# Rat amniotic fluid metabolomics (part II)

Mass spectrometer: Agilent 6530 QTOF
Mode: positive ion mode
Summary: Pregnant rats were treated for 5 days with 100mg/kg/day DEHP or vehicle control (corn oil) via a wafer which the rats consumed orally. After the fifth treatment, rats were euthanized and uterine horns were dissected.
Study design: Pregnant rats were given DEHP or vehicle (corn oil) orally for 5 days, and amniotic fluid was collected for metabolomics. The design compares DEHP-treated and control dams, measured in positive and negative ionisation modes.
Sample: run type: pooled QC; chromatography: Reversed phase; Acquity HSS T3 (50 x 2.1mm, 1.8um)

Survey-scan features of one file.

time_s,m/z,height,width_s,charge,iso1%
15,143.995,2.4e3,8,-,-
23,143.997,2.9e3,10,-,-
23,145.035,2.5e3,8,-,-
24,126.979,4.8e3,14,-,-
25,130.006,2.4e3,8,-,-
27,126.087,2.3e3,3,-,-
29,99.980,3.1e3,3,-,-
29,143.033,2.1e3,4,-,-
29,128.019,1.1e4,3,-,-
29,66.020,7.7e3,3,-,-
29,141.006,6.1e3,3,-,-
29,169.045,2.7e3,3,-,-
30,265.016,1.1e4,3,-,-
30,251.160,9.3e3,3,-,-
30,114.988,7.8e3,3,-,-
30,142.033,7.1e3,4,-,-
30,68.983,6.7e3,3,-,-
30,266.017,3.8e3,3,-,-
30,267.015,3.5e3,2,-,-
30,197.990,2.5e3,2,-,-
30,160.994,2.5e3,3,-,-
30,213.963,2.2e3,3,-,-
30,129.138,1.1e4,6,-,-
30,72.081,5.8e3,6,-,-
30,270.947,2.7e3,2,-,-
30,75.092,2.2e3,5,-,-
31,129.102,1.0e4,2,-,-
31,115.087,8.4e3,3,-,-
31,157.082,2.1e3,3,-,-
31,70.066,2.0e3,2,-,-
31,64.016,1.1e4,3,-,-
31,237.071,1.0e4,2,-,-
31,305.057,7.7e3,2,-,-
31,156.078,3.0e3,3,-,-
31,386.928,2.4e3,2,-,-
32,340.933,1.1e4,3,-,-
32,155.079,1.1e4,3,-,-
32,441.032,1.0e4,3,-,-
32,631.115,9.3e3,2,-,-
32,577.009,8.3e3,2,-,-
32,544.897,8.0e3,2,-,-
32,563.126,7.6e3,4,-,-
32,609.120,6.4e3,2,-,-
32,541.131,5.9e3,3,-,-
32,699.100,5.6e3,3,-,-
32,677.106,3.8e3,2,-,-
32,274.944,3.2e3,2,-,-
32,177.061,1.1e4,2,-,-
32,313.037,9.8e3,2,-,-
32,476.909,8.5e3,3,-,-
32,446.889,7.7e3,2,-,-
32,343.026,7.5e3,3,-,-
32,748.859,5.3e3,2,-,-
32,174.938,5.3e3,2,-,-
32,516.999,4.4e3,2,-,-
33,106.951,5.6e3,2,-,-
33,495.139,9.9e3,3,1,22
33,473.145,8.9e3,4,-,-
33,573.243,7.0e3,2,-,-
33,405.157,4.3e3,3,-,-
34,663.220,7.2e3,2,-,-
34,443.120,5.6e3,3,-,-
34,413.133,5.5e3,3,-,-
34,334.835,5.1e3,3,-,-
34,460.780,4.7e3,3,-,-
34,198.861,7.6e3,3,-,-
34,266.849,7.4e3,3,-,-
34,138.906,6.7e3,3,-,-
34,324.807,5.4e3,3,-,-
34,382.765,4.9e3,3,-,-
34,140.903,4.6e3,3,-,-
34,508.711,3.8e3,3,-,-
34,442.720,3.5e3,3,-,-
34,384.762,3.4e3,3,-,-
34,568.665,3.0e3,3,-,-
34,510.709,2.8e3,3,-,-
34,372.737,2.5e3,3,-,-
34,498.681,2.4e3,3,-,-
34,694.611,2.3e3,3,-,-
34,624.630,2.1e3,2,-,-
34,312.781,2.0e3,3,-,-
35,392.794,7.4e3,3,-,-
35,394.790,3.9e3,3,-,-
35,518.740,3.8e3,3,-,-
35,224.864,2.9e3,3,-,-
36,332.837,5.7e3,3,-,-
36,586.724,2.5e3,3,-,-
37,890.550,2.4e3,4,-,-
37,658.704,2.0e3,4,-,-
37,262.986,1.1e4,2,-,-
37,376.908,1.1e4,2,-,-
37,378.905,1.1e4,2,-,-
37,102.035,1.0e4,2,-,-
37,320.946,9.7e3,2,-,-
37,494.826,8.9e3,2,-,-
37,496.821,6.8e3,2,-,-
37,175.036,6.0e3,3,-,-
37,492.829,5.6e3,2,-,-
37,314.758,5.5e3,2,-,-
37,200.836,4.8e3,2,-,-
37,374.715,4.6e3,2,-,-
37,316.754,3.5e3,2,-,-
37,105.090,3.1e3,2,-,-
37,56.034,2.9e3,2,-,-
38,235.143,1.1e4,2,-,-
38,114.046,6.8e3,3,-,-
38,223.070,6.4e3,2,-,-
38,238.949,3.2e3,3,-,-
38,233.044,3.2e3,3,-,-
38,145.027,2.9e3,2,-,-
39,155.034,6.8e3,3,-,-
39,375.130,5.0e3,3,-,-
39,146.092,4.2e3,2,-,-
39,333.892,3.8e3,3,-,-
39,211.993,3.7e3,3,-,-
39,129.045,2.1e3,3,-,-
39,423.042,2.0e3,4,-,-
39,360.240,8.9e3,2,-,-
39,217.972,6.4e3,2,-,-
39,427.080,3.5e3,3,-,-
39,406.115,3.2e3,3,-,-
39,317.224,2.8e3,3,-,-
39,449.062,2.6e3,3,-,-
39,251.081,2.3e3,2,-,-
40,260.047,5.4e3,3,-,-
40,131.094,4.2e3,3,-,-
40,351.049,3.5e3,3,-,-
40,388.261,2.8e3,2,-,-
40,288.022,2.4e3,3,-,-
40,348.060,2.3e3,6,-,-
41,375.047,3.0e3,2,-,-
41,345.168,2.1e3,4,-,-
41,272.040,4.7e3,2,-,-
41,194.025,3.5e3,4,-,-
42,376.054,7.6e3,3,-,-
42,90.051,4.0e3,4,-,-
42,155.038,3.5e3,4,-,-
42,173.080,2.6e3,4,-,-
42,398.036,2.0e3,3,-,-
43,472.984,1.1e4,3,-,-
43,189.130,1.1e4,5,-,-
43,310.108,6.9e3,3,-,-
43,129.014,6.9e3,3,-,-
43,316.933,6.7e3,3,-,-
43,665.013,6.6e3,3,-,-
43,686.995,5.7e3,2,-,-
43,252.968,5.5e3,3,-,-
43,198.032,4.3e3,3,-,-
43,708.978,3.6e3,3,-,-
43,643.032,3.5e3,2,-,-
43,901.003,3.5e3,2,-,-
43,138.997,3.5e3,3,-,-
43,923.003,3.4e3,4,1,34
43,417.053,2.9e3,3,-,-
43,730.961,2.9e3,3,-,-
43,466.976,2.6e3,3,-,-
43,119.012,2.4e3,4,-,-
43,188.170,2.3e3,8,-,-
43,114.061,2.3e3,5,-,-
43,190.065,2.1e3,6,-,-
43,338.917,2.0e3,4,-,-
43,230.983,7.3e3,4,-,-
43,439.039,3.9e3,4,-,-
43,79.017,2.7e3,3,-,-
43,407.036,2.2e3,3,-,-
44,284.017,3.9e3,4,-,-
44,408.030,2.6e3,5,-,-
45,156.071,8.1e3,4,1,13
45,110.005,2.3e3,3,-,-
45,82.942,2.0e3,3,-,-
46,251.978,2.2e3,7,-,-
46,181.009,2.2e3,8,-,-
46,229.119,4.0e3,5,-,-
46,148.980,3.6e3,4,-,-
46,166.071,2.2e3,4,-,-
47,187.055,8.9e3,7,-,-
47,138.052,5.2e3,5,-,-
47,76.996,2.7e3,4,-,-
47,267.057,2.3e3,5,-,-
47,178.993,2.0e3,4,-,-
48,249.107,4.8e3,5,-,-
48,164.918,3.1e3,7,-,-
48,241.016,3.0e3,5,-,-
48,160.131,1.0e4,4,1,13
48,219.026,6.6e3,2,-,-
48,205.033,6.4e3,2,-,-
48,170.021,5.4e3,6,-,-
48,167.091,3.0e3,3,-,-
48,164.921,2.6e3,6,-,-
49,233.982,7.4e3,4,-,-
49,146.029,4.2e3,4,-,-
49,142.939,3.0e3,7,-,-
49,176.031,2.1e3,5,-,-
49,146.078,2.1e3,7,-,-
49,151.169,2.0e3,5,-,-
49,244.088,1.0e4,4,-,-
49,113.029,2.9e3,3,-,-
49,286.028,2.1e3,2,-,-
50,266.073,1.0e4,3,-,-
50,345.050,2.8e3,5,-,-
50,245.184,6.6e3,4,-,-
50,303.056,6.5e3,3,-,-
50,325.038,6.3e3,4,-,-
50,281.075,4.5e3,4,-,-
50,493.161,3.4e3,3,-,-
50,129.517,3.3e3,4,-,-
50,264.044,3.1e3,4,-,-
50,90.054,2.7e3,7,-,-
50,258.028,2.4e3,4,-,-
51,247.128,4.8e3,4,-,-
51,173.087,3.7e3,3,-,-
51,313.073,2.5e3,3,-,-
51,235.995,2.2e3,4,-,-
51,155.041,1.1e4,5,-,-
51,142.938,3.3e3,7,-,-
51,57.056,2.4e3,6,-,-
52,214.011,8.0e3,6,-,-
52,162.050,7.2e3,7,-,-
52,219.096,4.8e3,5,1,19
52,115.048,3.2e3,8,-,-
52,246.068,2.3e3,7,-,-
52,217.065,6.0e3,9,-,-
52,146.026,5.5e3,5,-,-
52,217.124,2.6e3,4,-,-
53,205.058,5.0e3,3,-,-
53,211.102,4.9e3,4,-,-
53,344.059,3.5e3,7,-,-
53,264.041,2.8e3,6,-,-
53,322.076,2.8e3,7,-,-
54,74.023,5.3e3,4,-,-
54,84.079,3.9e3,5,-,-
54,170.077,3.0e3,8,-,-
54,248.063,9.2e3,6,-,-
54,267.058,6.8e3,5,-,-
54,139.049,4.2e3,4,-,-
54,227.078,2.8e3,3,-,-
54,473.140,2.2e3,3,-,-
55,348.069,9.4e3,3,1,22
55,405.173,3.0e3,3,-,-
55,367.155,2.5e3,8,1,30
55,126.050,2.0e3,3,-,-
55,475.153,1.0e4,4,1,21
55,168.064,9.7e3,5,-,-
55,113.049,3.3e3,3,-,-
55,216.205,2.7e3,5,-,-
56,315.227,8.7e3,3,1,21
56,386.117,3.3e3,4,-,-
56,128.069,2.4e3,35,-,-
56,213.037,3.6e3,4,-,-
56,310.062,2.2e3,4,-,-
57,189.132,5.9e3,23,-,-
57,205.049,8.2e3,3,-,-
57,305.097,6.1e3,4,-,-
57,220.034,5.4e3,5,-,-
57,288.117,4.2e3,6,-,-
57,327.078,4.2e3,5,-,-
57,486.169,3.7e3,4,-,-
57,188.100,2.9e3,6,-,-
57,273.107,2.8e3,4,-,-
57,61.009,2.7e3,5,-,-
57,87.025,2.5e3,5,-,-
57,198.034,2.4e3,3,-,-
57,369.076,2.1e3,7,-,-
57,518.131,2.1e3,4,-,-
58,110.011,7.2e3,7,-,-
58,233.985,7.0e3,5,-,-
58,278.036,2.8e3,6,-,-
58,247.135,3.5e3,4,-,-
58,167.056,3.0e3,3,-,-
58,302.119,2.9e3,4,-,-
58,365.140,2.0e3,6,-,-
59,123.043,1.1e4,7,-,-
59,170.013,8.8e3,8,-,-
59,219.017,7.2e3,5,-,-
59,282.116,6.9e3,3,-,-
59,343.158,5.3e3,5,-,-
59,299.107,3.6e3,5,-,-
59,155.044,3.4e3,3,-,-
59,263.123,2.5e3,2,-,-
59,363.152,2.2e3,9,-,-
59,169.036,8.9e3,3,-,-
59,114.054,8.4e3,4,-,-
59,282.120,6.8e3,5,-,-
59,262.126,4.8e3,6,-,-
59,128.984,4.2e3,6,-,-
60,258.109,5.1e3,10,-,-
60,58.064,3.5e3,6,-,-
60,429.021,2.5e3,4,-,-
60,185.983,2.1e3,7,-,-
60,236.997,9.2e3,5,-,-
60,116.102,7.8e3,5,-,-
60,230.987,5.0e3,5,-,-
60,139.002,4.1e3,4,-,-
60,113.504,3.0e3,5,-,-
60,161.008,3.0e3,5,-,-
60,412.052,2.7e3,5,-,-
60,272.008,2.5e3,4,-,-
60,217.027,2.4e3,3,-,-
60,335.980,2.3e3,5,-,-
61,318.118,1.1e4,8,1,22
61,136.506,7.2e3,4,-,-
61,321.013,3.6e3,5,-,-
61,423.006,3.6e3,3,-,-
61,212.008,3.6e3,3,-,-
61,219.092,2.5e3,5,-,-
61,127.500,2.1e3,5,-,-
61,140.986,2.0e3,3,-,-
62,138.051,3.2e3,7,-,-
62,249.053,4.6e3,5,-,-
62,168.025,2.9e3,5,-,-
63,186.109,3.7e3,15,-,-
63,198.076,2.8e3,6,-,-
63,338.053,2.3e3,4,-,-
63,247.014,2.2e3,4,-,-
63,101.022,2.1e3,3,-,-
63,162.997,2.0e3,4,-,-
64,172.127,3.9e3,8,-,-
64,156.980,3.6e3,6,-,-
64,190.142,3.2e3,6,-,-
64,198.005,2.8e3,3,1,20
64,90.502,2.7e3,4,-,-
64,295.066,3.6e3,5,-,-
64,198.008,2.4e3,5,-,-
64,174.036,2.1e3,4,-,-
65,80.049,2.0e3,5,-,-
65,86.060,3.8e3,9,-,-
65,226.058,3.5e3,11,-,-
65,143.032,3.0e3,7,-,-
66,331.132,4.2e3,11,-,-
68,141.957,1.1e4,21,-,-
68,182.985,3.0e3,7,-,-
69,188.053,3.5e3,12,-,-
70,214.004,4.7e3,7,-,-
70,125.528,2.4e3,7,-,-
70,107.070,2.2e3,10,-,-
70,84.044,1.2e4,5,-,-
70,91.018,1.0e4,5,-,-
70,214.001,5.0e3,7,-,-
70,259.093,3.9e3,4,-,-
70,168.013,3.1e3,7,-,-
70,111.530,3.0e3,6,-,-
71,105.014,2.0e3,7,-,-
71,205.066,3.8e3,5,-,-
72,191.022,6.2e3,11,-,-
72,269.157,2.0e3,6,-,-
72,153.040,6.4e3,13,-,-
72,90.054,4.9e3,4,-,-
72,144.104,2.1e3,11,-,-
72,97.968,2.1e3,11,-,-
73,132.069,1.1e4,3,-,-
73,147.072,8.7e3,9,-,-
73,158.001,3.0e3,25,-,-
73,114.055,5.6e3,5,-,-
74,172.975,4.9e3,23,1,13
74,182.983,3.1e3,15,-,-
74,153.038,8.8e3,8,-,-
74,148.097,4.2e3,15,-,-
75,202.116,4.8e3,9,-,-
75,171.147,4.6e3,5,-,-
75,229.152,4.4e3,26,-,-
75,174.992,4.0e3,9,-,-
75,169.059,3.3e3,4,-,-
75,317.993,2.1e3,5,-,-
76,231.140,3.8e3,4,-,-
76,226.052,2.0e3,6,-,-
76,218.136,1.1e4,7,-,-
76,206.099,9.4e3,5,-,-
76,186.107,3.3e3,4,-,-
76,401.100,3.0e3,4,-,-
76,221.090,2.5e3,11,-,-
76,95.047,2.3e3,5,-,-
76,324.070,2.1e3,5,-,-
77,147.066,9.9e3,5,-,-
77,220.034,7.6e3,4,-,-
77,189.003,4.1e3,6,-,-
77,138.050,3.1e3,8,-,-
77,188.120,2.5e3,7,-,-
77,120.059,2.4e3,3,-,-
77,167.012,2.3e3,17,-,-
77,363.153,7.8e3,5,1,25
77,582.174,7.1e3,4,1,30
77,499.067,5.7e3,5,1,21
77,266.031,5.1e3,7,-,-
77,385.135,3.9e3,5,-,-
77,156.979,2.1e3,5,-,-
78,208.152,8.5e3,10,1,17
78,170.086,4.2e3,4,-,-
78,162.107,2.5e3,5,-,-
78,258.110,2.1e3,4,-,-
78,267.057,6.4e3,7,-,-
79,242.112,1.1e4,7,1,14
79,171.061,4.6e3,2,-,-
79,127.063,2.3e3,6,-,-
79,264.094,1.2e4,5,-,-
79,113.034,5.8e3,5,-,-
79,483.218,4.5e3,4,1,29
79,505.200,2.6e3,2,-,-
79,162.527,2.0e3,3,-,-
80,229.153,3.2e3,13,-,-
80,245.080,2.8e3,4,-,-
